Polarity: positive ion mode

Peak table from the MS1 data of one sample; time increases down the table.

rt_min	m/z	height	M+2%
17.03	558.464	3.1e1	-
17.04	619.562	4.2e1	-
17.04	229.136	3.7e1	-
17.04	625.601	3.2e1	-
17.04	486.463	1.9e1	-
17.05	589.500	5.1e1	-
17.05	659.560	4.7e1	-
17.05	673.602	4.0e1	-
17.05	668.563	3.9e1	-
17.05	511.462	2.4e1	-
17.05	494.439	2.0e1	-
17.05	326.873	1.7e1	-
17.06	617.529	4.9e1	-
17.06	637.599	4.9e1	-
17.06	643.546	4.4e1	-
17.06	746.664	4.2e1	-
17.06	559.461	3.9e1	-
17.06	738.655	2.6e1	-
17.06	490.413	1.2e1	-
17.06	548.478	5.9e1	-
17.06	607.562	5.9e1	-
17.06	560.474	5.6e1	-
17.06	583.551	4.6e1	-
17.06	586.490	3.9e1	-
17.06	534.477	3.7e1	-
17.06	535.467	3.3e1	-
17.06	103.964	2.1e1	-
17.07	645.566	4.8e1	-
17.07	611.588	3.9e1	-
17.07	546.462	3.7e1	-
17.07	713.612	2.9e1	-
17.07	362.912	2.9e1	-
17.08	724.626	3.5e1	-
17.08	215.121	3.3e1	-
17.08	102.131	2.9e1	-
17.08	521.451	2.8e1	-
17.08	527.497	2.4e1	-
17.08	545.439	2.2e1	-
17.08	583.443	1.5e1	-
17.08	493.425	1.4e1	-
17.09	642.553	5.0e1	-
17.09	443.302	4.2e1	-
17.09	744.650	4.0e1	-
17.09	587.475	3.7e1	-
17.09	703.622	3.5e1	-
17.09	136.024	1.2e1	-
17.10	659.578	5.0e1	-
17.10	534.465	4.4e1	-
17.10	639.603	4.3e1	-
17.10	556.541	3.6e1	-
17.10	391.274	2.9e1	-
17.10	665.408	2.7e1	-
17.10	902.664	1.2e1	-
17.11	524.483	5.7e1	-
17.11	672.602	5.4e1	-
17.11	600.515	4.9e1	-
17.11	730.646	4.9e1	-
17.11	304.965	3.4e1	-
17.11	758.685	2.8e1	-
17.11	537.875	1.6e1	-
17.11	273.159	5.2e1	-
17.11	714.621	4.4e1	-
17.11	589.505	4.3e1	-
17.12	498.468	3.4e1	-
17.12	102.095	3.3e1	-
17.12	146.981	3.1e1	-
17.12	518.434	2.8e1	-
17.12	689.108	2.5e1	-
17.12	466.404	2.1e1	-
17.12	497.453	2.0e1	-
17.12	470.447	1.7e1	-
17.12	555.407	1.7e1	-
17.12	706.433	1.5e1	-
17.13	469.902	4.1e1	-
17.13	229.139	2.8e1	-
17.14	581.545	5.8e1	-
17.14	675.605	5.3e1	-
17.14	696.602	5.0e1	-
17.14	682.603	4.9e1	-
17.14	698.600	4.6e1	-
17.14	597.569	4.5e1	-
17.14	687.600	4.4e1	-
17.14	629.530	4.4e1	-
17.14	671.570	4.4e1	-
17.14	546.468	4.2e1	-
17.14	758.660	3.5e1	-
17.14	506.442	3.5e1	-
17.14	326.867	2.2e1	-
17.14	483.432	1.6e1	-
17.15	653.629	4.0e1	-
17.15	742.654	3.2e1	-
17.15	484.454	3.1e1	-
17.15	514.491	2.6e1	-
17.15	507.441	2.3e1	-
17.16	732.649	5.5e1	-
17.16	628.531	5.5e1	-
17.16	182.191	3.2e1	-
17.16	494.447	2.9e1	-
17.16	741.643	2.0e1	-
17.17	526.498	5.8e1	-
17.17	643.532	4.6e1	-
17.17	575.484	4.3e1	-
17.17	685.596	4.0e1	-
17.17	103.963	2.5e1	-
17.17	365.873	1.6e1	-
17.17	450.368	1.4e1	-
17.17	700.178	1.0e1	-
17.17	551.495	5.4e1	-
17.17	498.886	2.8e1	-
17.18	615.515	4.6e1	-
17.18	545.442	2.6e1	-
17.18	498.878	2.4e1	-
17.18	743.649	2.3e1	-
17.18	464.366	2.0e1	-
17.19	574.500	5.1e1	-
17.19	655.548	4.8e1	-
17.19	732.664	4.8e1	-
17.19	748.665	4.2e1	-
17.19	541.522	3.4e1	-
17.19	725.629	3.1e1	-
17.19	533.449	2.5e1	-
17.20	522.464	5.5e1	-
17.20	598.576	4.4e1	-
17.20	626.513	4.3e1	-
17.20	362.907	4.2e1	-
17.20	587.487	4.1e1	-
17.20	520.459	3.5e1	-
17.20	401.915	2.9e1	-
17.20	514.501	2.5e1	-
17.20	774.701	2.2e1	-
17.21	553.512	5.6e1	-
17.21	669.563	4.1e1	-
17.21	197.971	2.1e1	-
17.22	563.492	5.5e1	-
17.22	526.506	4.5e1	-
17.22	508.453	4.1e1	-
17.22	627.519	3.8e1	-
17.22	523.465	3.1e1	-
17.22	715.635	3.1e1	-
17.22	518.431	2.2e1	-
17.22	186.141	2.2e1	-
17.22	124.092	1.4e1	-
17.22	430.888	5.9e1	-
17.22	588.511	5.9e1	-
17.22	720.647	5.7e1	-
17.22	560.477	5.4e1	-
17.22	273.158	5.2e1	-
17.22	549.474	4.5e1	-
17.22	699.587	4.2e1	-
17.22	613.500	3.9e1	-
17.22	739.664	2.2e1	-
17.22	768.676	2.0e1	-
17.23	561.472	4.8e1	-
17.23	521.447	2.9e1	-
17.23	528.514	2.9e1	-
17.23	480.409	2.4e1	-
17.24	617.519	5.4e1	-
17.24	584.571	5.2e1	-
17.24	673.590	5.1e1	-
17.24	691.625	4.6e1	-
17.24	700.612	4.3e1	-
17.24	496.451	3.7e1	-
17.24	726.630	3.6e1	-
17.24	487.334	3.5e1	-
17.24	427.266	2.6e1	-
17.24	557.431	2.1e1	-
17.25	600.502	5.0e1	-
17.25	469.897	3.6e1	-
17.25	519.435	2.2e1	-
17.25	499.464	1.9e1	-
17.26	760.688	3.7e1	-
17.26	182.189	3.5e1	-
17.26	422.326	3.2e1	-
17.26	541.512	2.9e1	-
17.27	655.562	4.6e1	-
17.27	553.505	4.2e1	-
17.27	685.584	3.9e1	-
17.27	737.664	3.5e1	-
17.27	532.459	3.2e1	-
17.27	750.677	3.2e1	-
17.27	492.413	2.5e1	-
17.27	452.391	1.4e1	-
17.28	565.505	5.7e1	-
17.28	570.546	5.1e1	-
17.28	399.298	4.7e1	-
17.28	462.823	1.4e1	-
17.28	304.290	1.4e1	-
17.28	555.413	1.7e1	-
17.28	532.345	1.0e1	-
17.29	671.570	4.8e1	-
17.29	413.252	4.7e1	-
17.29	586.491	4.5e1	-
17.29	689.618	4.4e1	-
17.29	546.464	4.0e1	-
17.29	498.879	2.3e1	-
17.29	605.862	2.2e1	-
17.30	496.458	3.3e1	-
17.30	598.580	3.1e1	-
17.30	414.250	1.6e1	-
17.31	670.572	5.5e1	-
